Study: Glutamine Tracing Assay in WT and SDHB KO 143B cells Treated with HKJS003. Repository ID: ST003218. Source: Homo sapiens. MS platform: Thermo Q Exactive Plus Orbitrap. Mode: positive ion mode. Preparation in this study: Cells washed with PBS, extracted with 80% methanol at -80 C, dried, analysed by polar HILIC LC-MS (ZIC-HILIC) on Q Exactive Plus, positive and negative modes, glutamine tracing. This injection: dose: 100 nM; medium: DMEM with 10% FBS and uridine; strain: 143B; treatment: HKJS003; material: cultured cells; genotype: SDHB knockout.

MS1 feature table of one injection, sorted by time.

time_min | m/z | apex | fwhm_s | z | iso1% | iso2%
8.44 | 172.061 | 8.6e4 | 6 | - | - | -
8.47 | 129.139 | 3.9e5 | 70 | - | - | -
8.47 | 178.059 | 3.0e5 | 9 | - | - | -
8.47 | 217.070 | 2.4e5 | 9 | - | - | -
8.47 | 218.067 | 1.9e5 | 9 | - | - | -
8.47 | 212.053 | 1.8e5 | 7 | - | - | -
8.47 | 178.074 | 1.4e5 | 7 | - | - | -
8.47 | 141.114 | 1.2e5 | 20 | - | - | -
8.47 | 329.193 | 1.2e5 | 9 | - | - | -
8.47 | 258.145 | 9.0e4 | 6 | - | - | -
8.47 | 117.139 | 8.7e4 | 16 | - | - | -
8.47 | 182.081 | 7.6e4 | 13 | - | - | -
8.49 | 145.170 | 1.8e5 | 21 | - | - | -
8.49 | 117.066 | 1.4e5 | 13 | - | - | -
8.49 | 240.146 | 9.7e4 | 7 | - | - | -
8.49 | 345.127 | 8.7e4 | 9 | - | - | -
8.51 | 267.098 | 2.7e5 | 13 | - | - | -
8.51 | 246.181 | 2.1e5 | 10 | - | - | -
8.51 | 156.991 | 1.6e5 | 23 | - | - | -
8.51 | 298.957 | 1.5e5 | 14 | - | - | -
8.51 | 211.200 | 1.4e5 | 40 | - | - | -
8.51 | 358.069 | 1.3e5 | 11 | - | - | -
8.51 | 372.319 | 1.1e5 | 17 | - | - | -
8.51 | 91.030 | 1.1e5 | 93 | - | - | -
8.51 | 276.156 | 8.8e4 | 10 | - | - | -
8.51 | 428.275 | 6.2e4 | 16 | - | - | -
8.51 | 249.096 | 6.2e4 | 6 | - | - | -
8.54 | 357.072 | 2.2e5 | 17 | - | - | -
8.54 | 120.045 | 1.8e5 | 10 | - | - | -
8.54 | 72.045 | 1.0e5 | 10 | - | - | -
8.54 | 301.187 | 7.4e4 | 10 | - | - | -
8.54 | 438.379 | 7.1e4 | 13 | - | - | -
8.54 | 546.178 | 6.6e4 | 10 | - | - | -
8.54 | 145.134 | 5.5e4 | 6 | - | - | -
8.54 | 241.155 | 4.5e4 | 10 | - | - | -
8.56 | 337.084 | 2.7e5 | 14 | - | - | -
8.56 | 334.087 | 2.0e5 | 14 | - | - | -
8.56 | 139.018 | 1.3e5 | 11 | - | - | -
8.56 | 288.075 | 1.0e5 | 10 | - | - | -
8.56 | 665.153 | 9.6e4 | 7 | - | - | -
8.56 | 101.116 | 5.6e4 | 6 | - | - | -
8.59 | 620.192 | 3.1e5 | 10 | - | - | -
8.59 | 150.067 | 2.2e5 | 6 | - | - | -
8.59 | 643.172 | 1.6e5 | 10 | - | - | -
8.59 | 151.063 | 1.4e5 | 16 | - | - | -
8.59 | 129.068 | 9.2e4 | 14 | - | - | -
8.59 | 664.156 | 8.9e4 | 11 | - | - | -
8.59 | 210.087 | 7.4e4 | 7 | - | - | -
8.59 | 166.065 | 7.1e4 | 9 | - | - | -
8.61 | 155.081 | 2.6e5 | 9 | - | - | -
8.61 | 87.045 | 2.5e5 | 13 | - | - | -
8.61 | 333.083 | 2.2e5 | 16 | - | - | -
8.61 | 100.022 | 2.1e5 | 11 | - | - | -
8.61 | 238.076 | 2.0e5 | 13 | - | - | -
8.61 | 311.084 | 1.9e5 | 11 | - | - | -
8.61 | 74.095 | 1.8e5 | 6 | - | - | -
8.61 | 625.208 | 1.7e5 | 10 | - | - | -
8.61 | 647.190 | 1.5e5 | 9 | - | - | -
8.61 | 642.174 | 1.5e5 | 14 | - | - | -
8.61 | 156.070 | 1.5e5 | 10 | - | - | -
8.61 | 88.040 | 1.5e5 | 14 | - | - | -
8.61 | 133.099 | 1.1e5 | 23 | - | - | -
8.61 | 670.170 | 8.8e4 | 7 | - | - | -
8.61 | 187.181 | 6.9e4 | 9 | - | - | -
8.61 | 109.102 | 6.3e4 | 13 | - | - | -
8.61 | 158.137 | 5.5e4 | 14 | - | - | -
8.63 | 144.982 | 3.7e5 | 40 | - | - | -
8.63 | 621.190 | 2.7e5 | 11 | 1 | 39 | -
8.63 | 626.206 | 2.1e5 | 10 | - | - | -
8.63 | 524.196 | 1.7e5 | 10 | - | - | -
8.63 | 311.094 | 1.4e5 | 9 | - | - | -
8.63 | 627.204 | 1.4e5 | 9 | - | - | -
8.63 | 615.176 | 1.4e5 | 6 | - | - | -
8.63 | 519.179 | 1.3e5 | 9 | - | - | -
8.63 | 338.082 | 1.2e5 | 13 | - | - | -
8.63 | 109.081 | 7.1e4 | 9 | - | - | -
8.63 | 78.276 | 5.6e4 | 7 | - | - | -
8.66 | 312.098 | 3.8e5 | 11 | - | - | -
8.66 | 157.074 | 2.5e5 | 35 | - | - | -
8.66 | 137.071 | 2.4e5 | 6 | - | - | -
8.66 | 162.022 | 2.2e5 | 11 | - | - | -
8.66 | 202.180 | 2.0e5 | 24 | - | - | -
8.66 | 101.060 | 1.8e5 | 11 | - | - | -
8.66 | 347.044 | 1.8e5 | 14 | - | - | -
8.66 | 648.188 | 1.5e5 | 11 | 1 | 42 | -
8.66 | 88.022 | 1.5e5 | 33 | - | - | -
8.66 | 89.108 | 1.4e5 | 21 | - | - | -
8.66 | 233.059 | 1.4e5 | 13 | - | - | -
8.66 | 76.022 | 1.3e5 | 9 | - | - | -
8.66 | 129.103 | 1.3e5 | 21 | - | - | -
8.66 | 190.108 | 1.2e5 | 17 | - | - | -
8.66 | 131.086 | 9.9e4 | 16 | - | - | -
8.66 | 279.094 | 8.7e4 | 17 | - | - | -
8.66 | 525.193 | 8.6e4 | 9 | - | - | -
8.66 | 568.185 | 7.8e4 | 13 | - | - | -
8.66 | 76.021 | 7.8e4 | 11 | - | - | -
8.66 | 296.081 | 6.9e4 | 9 | - | - | -
8.68 | 242.077 | 3.1e5 | 7 | - | - | -
8.68 | 331.078 | 2.4e5 | 14 | - | - | -
8.68 | 82.052 | 2.3e5 | 10 | - | - | -
8.68 | 93.045 | 1.7e5 | 26 | - | - | -
8.68 | 348.044 | 1.2e5 | 13 | - | - | -
8.68 | 528.163 | 1.1e5 | 6 | - | - | -
8.68 | 153.067 | 1.0e5 | 7 | - | - | -
8.68 | 120.102 | 9.6e4 | 11 | - | - | -
8.68 | 76.076 | 9.4e4 | 21 | - | - | -
8.68 | 203.114 | 7.9e4 | 7 | - | - | -
8.68 | 111.069 | 5.9e4 | 10 | - | - | -
8.70 | 214.091 | 3.8e5 | 21 | - | - | -
8.70 | 76.040 | 3.5e5 | 14 | - | - | -
8.70 | 198.053 | 3.5e5 | 10 | - | - | -
8.70 | 172.074 | 3.3e5 | 10 | - | - | -
8.70 | 136.077 | 3.1e5 | 23 | - | - | -
8.70 | 105.059 | 2.5e5 | 11 | - | - | -
8.70 | 333.177 | 2.1e5 | 10 | - | - | -
8.70 | 197.041 | 2.0e5 | 16 | - | - | -
8.70 | 80.050 | 1.7e5 | 20 | - | - | -
8.70 | 175.084 | 1.5e5 | 10 | - | - | -
8.70 | 353.061 | 1.4e5 | 16 | - | - | -
8.70 | 174.087 | 1.3e5 | 8 | - | - | -
8.70 | 194.104 | 8.4e4 | 7 | - | - | -
8.70 | 90.063 | 7.9e4 | 7 | - | - | -
8.70 | 105.063 | 7.2e4 | 17 | - | - | -
8.70 | 124.112 | 6.9e4 | 20 | - | - | -
8.70 | 183.169 | 6.2e4 | 11 | - | - | -
8.73 | 105.065 | 3.3e5 | 8 | - | - | -
8.73 | 340.028 | 2.4e5 | 7 | - | - | -
8.73 | 231.055 | 1.6e5 | 7 | - | - | -
8.73 | 328.114 | 1.2e5 | 8 | - | - | -
8.73 | 214.099 | 1.2e5 | 7 | - | - | -
8.73 | 175.059 | 1.0e5 | 10 | - | - | -
8.75 | 214.059 | 4.1e5 | 6 | - | - | -
8.75 | 513.140 | 4.0e5 | 10 | - | - | -
8.75 | 70.066 | 3.4e5 | 79 | - | - | -
8.75 | 519.153 | 3.2e5 | 7 | - | - | -
8.75 | 115.087 | 3.0e5 | 13 | - | - | -
8.75 | 403.133 | 3.0e5 | 8 | - | - | -
8.75 | 496.174 | 2.4e5 | 8 | - | - | -
8.75 | 129.085 | 2.2e5 | 14 | - | - | -
8.75 | 179.126 | 1.7e5 | 33 | - | - | -
8.75 | 298.097 | 1.7e5 | 11 | - | - | -
8.75 | 175.090 | 1.4e5 | 7 | - | - | -
8.78 | 284.033 | 3.4e5 | 7 | - | - | -
8.78 | 421.111 | 3.2e5 | 7 | - | - | -
8.78 | 263.050 | 2.5e5 | 13 | - | - | -
8.78 | 114.055 | 2.1e5 | 14 | - | - | -
8.78 | 264.047 | 1.9e5 | 14 | - | - | -
8.80 | 156.042 | 2.7e5 | 11 | - | - | -
8.80 | 99.056 | 1.1e5 | 31 | - | - | -
8.80 | 79.042 | 9.5e4 | 37 | - | - | -
8.82 | 228.171 | 1.4e5 | 11 | - | - | -
8.82 | 359.169 | 1.3e5 | 9 | - | - | -
8.82 | 218.150 | 1.2e5 | 17 | - | - | -
8.82 | 106.053 | 9.2e4 | 17 | - | - | -
8.82 | 224.028 | 8.5e4 | 11 | - | - | -
8.85 | 140.011 | 3.7e5 | 18 | - | - | -
8.85 | 381.151 | 3.5e5 | 13 | - | - | -
8.85 | 339.108 | 3.2e5 | 10 | - | - | -
8.85 | 583.213 | 2.8e5 | 7 | - | - | -
8.85 | 378.625 | 2.2e5 | 7 | - | - | -
8.87 | 144.066 | 3.6e5 | 11 | - | - | -
8.87 | 297.589 | 2.6e5 | 14 | - | - | -
8.87 | 91.784 | 2.0e5 | 13 | - | - | -
8.87 | 650.164 | 1.1e5 | 9 | - | - | -
8.87 | 88.078 | 1.1e5 | 11 | - | - | -
8.87 | 153.091 | 8.5e4 | 10 | - | - | -
8.89 | 166.026 | 3.4e5 | 23 | - | - | -
8.89 | 578.228 | 3.0e5 | 13 | - | - | -
8.89 | 733.272 | 2.8e5 | 7 | - | - | -
8.89 | 449.088 | 2.6e5 | 19 | - | - | -
8.89 | 469.657 | 2.0e5 | 13 | - | - | -
8.89 | 134.045 | 1.2e5 | 7 | - | - | -
8.92 | 184.052 | 3.8e5 | 16 | - | - | -
8.92 | 183.994 | 3.5e5 | 17 | - | - | -
8.92 | 378.124 | 3.2e5 | 14 | - | - | -
8.92 | 592.161 | 2.8e5 | 13 | - | - | -
8.92 | 286.591 | 2.0e5 | 11 | - | - | -
8.92 | 390.103 | 1.4e5 | 10 | - | - | -
8.92 | 126.092 | 9.7e4 | 11 | - | - | -
8.94 | 184.044 | 3.7e5 | 16 | - | - | -
8.94 | 212.212 | 3.1e5 | 116 | - | - | -
8.94 | 480.653 | 2.6e5 | 11 | - | - | -
8.94 | 265.080 | 2.1e5 | 10 | - | - | -
8.94 | 336.140 | 1.2e5 | 10 | - | - | -
8.94 | 158.165 | 1.2e5 | 14 | - | - | -
8.94 | 307.575 | 1.1e5 | 9 | - | - | -
8.94 | 119.085 | 7.5e4 | 17 | - | - | -
8.96 | 405.096 | 3.2e5 | 16 | - | - | -
8.96 | 184.029 | 1.5e5 | 10 | - | - | -
8.96 | 396.165 | 1.4e5 | 21 | - | - | -
8.96 | 400.112 | 1.1e5 | 11 | - | - | -
8.99 | 228.037 | 1.4e5 | 10 | - | - | -
8.99 | 133.099 | 1.3e5 | 97 | - | - | -
8.99 | 141.114 | 9.5e4 | 16 | - | - | -
9.01 | 238.228 | 8.8e4 | 14 | - | - | -
9.01 | 82.066 | 5.0e4 | 7 | - | - | -
9.04 | 246.080 | 9.3e4 | 10 | - | - | -
9.06 | 138.055 | 3.2e5 | 6 | - | - | -
9.06 | 417.091 | 1.9e5 | 10 | - | - | -
9.06 | 428.179 | 9.9e4 | 10 | - | - | -
